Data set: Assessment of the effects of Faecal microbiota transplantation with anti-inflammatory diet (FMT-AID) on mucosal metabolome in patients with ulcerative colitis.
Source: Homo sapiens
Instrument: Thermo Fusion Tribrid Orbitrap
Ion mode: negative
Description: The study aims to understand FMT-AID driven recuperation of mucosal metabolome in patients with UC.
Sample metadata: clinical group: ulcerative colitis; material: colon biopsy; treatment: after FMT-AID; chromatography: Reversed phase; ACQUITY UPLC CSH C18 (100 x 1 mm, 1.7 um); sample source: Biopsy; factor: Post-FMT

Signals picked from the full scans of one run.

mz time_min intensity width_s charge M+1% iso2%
351.0560 4.36 4.8e4 13 - - -
123.0086 4.36 4.0e4 414 - - -
445.1199 4.36 4.0e4 11 - - -
220.0072 4.36 3.9e4 11 - - -
246.9944 4.36 2.9e4 11 - - -
114.0559 4.36 2.7e4 25 - - -
213.1245 4.36 2.7e4 16 - - -
564.1936 4.36 2.6e4 7 - - -
542.0609 4.36 2.6e4 11 1 38 -
368.0342 4.36 2.5e4 13 - - -
351.0054 4.36 2.4e4 13 - - -
166.9985 4.36 2.3e4 45 - - -
278.0522 4.36 2.3e4 11 - - -
147.0450 4.36 2.2e4 11 - - -
151.0069 4.36 2.1e4 57 - - -
547.1416 4.36 2.0e4 7 - - -
318.0101 4.36 2.0e4 13 - - -
413.1034 4.36 1.9e4 9 - - -
472.0578 4.36 1.6e4 7 - - -
165.0419 4.36 1.5e4 18 - - -
186.9295 4.36 1.3e4 196 - - -
260.0597 4.36 1.2e4 9 - - -
499.0637 4.36 1.1e4 9 - - -
145.0617 4.36 1.1e4 148 - - -
429.0763 4.36 1.1e4 9 - - -
353.0206 4.36 1.0e4 9 - - -
418.0392 4.36 9.7e3 7 - - -
436.0215 4.36 9.6e3 7 - - -
218.0129 4.36 8.6e3 11 - - -
103.9200 4.36 8.0e3 11 - - -
354.9998 4.39 8.3e4 14 1 13 -
311.0015 4.39 5.3e4 201 - - -
352.9841 4.39 3.3e4 14 - - -
310.0022 4.39 3.0e4 13 - - -
194.9059 4.39 3.0e4 73 - - -
146.0458 4.39 2.9e4 121 - - -
430.0046 4.39 2.4e4 14 - - -
270.1462 4.39 2.1e4 13 - - -
661.1346 4.39 2.1e4 7 - - -
217.1194 4.39 1.9e4 18 - - -
